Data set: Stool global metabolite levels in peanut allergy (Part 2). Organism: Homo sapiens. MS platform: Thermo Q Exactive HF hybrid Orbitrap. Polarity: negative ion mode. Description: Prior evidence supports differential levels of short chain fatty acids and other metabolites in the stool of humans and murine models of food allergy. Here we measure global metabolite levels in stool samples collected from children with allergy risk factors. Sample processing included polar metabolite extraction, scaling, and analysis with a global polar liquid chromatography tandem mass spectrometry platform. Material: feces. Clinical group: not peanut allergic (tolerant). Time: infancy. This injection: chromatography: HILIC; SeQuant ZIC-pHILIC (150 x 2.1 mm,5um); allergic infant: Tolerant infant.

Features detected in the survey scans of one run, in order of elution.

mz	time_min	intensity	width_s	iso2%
787.2043	10.52	1.0e5	23	-
229.0827	10.52	5.4e4	16	-
339.0934	10.52	5.4e4	24	-
175.0719	10.52	4.4e4	9	-
368.0449	10.55	1.9e5	16	-
159.0656	10.55	1.4e5	14	-
181.1159	10.55	1.2e5	19	-
382.2446	10.55	9.6e4	15	-
260.0775	10.55	5.0e4	21	-
131.5449	10.55	4.2e4	19	-
115.0028	10.58	2.4e5	19	-
264.0548	10.58	1.2e5	26	-
129.0548	10.58	6.1e4	12	-
420.0546	10.58	4.2e4	10	-
152.0346	10.60	8.8e4	16	-
117.0185	10.60	8.5e4	26	-
76.9688	10.60	4.8e4	21	-
233.1028	10.60	4.7e4	13	-
103.9979	10.60	4.7e4	31	-
112.0508	10.60	4.6e4	20	-
578.1664	10.60	4.3e4	11	-
414.1271	10.60	4.2e4	9	-
548.1557	10.62	2.0e5	12	-
385.1159	10.62	1.1e5	20	-
290.0705	10.62	9.0e4	15	-
151.0254	10.62	8.8e4	16	-
164.0712	10.62	7.9e4	69	-
281.0636	10.62	7.4e4	17	-
75.0076	10.62	6.9e4	7	-
367.0480	10.62	6.2e4	16	-
295.0427	10.62	5.7e4	17	-
377.1297	10.62	5.4e4	16	-
132.0659	10.62	5.2e4	12	-
112.0505	10.62	4.6e4	10	-
767.2174	10.62	4.2e4	7	-
339.5981	10.62	3.9e4	28	-
192.5364	10.62	3.8e4	15	-
165.0785	10.64	2.3e5	10	-
174.0402	10.64	2.1e5	11	-
187.0607	10.64	1.9e5	19	-
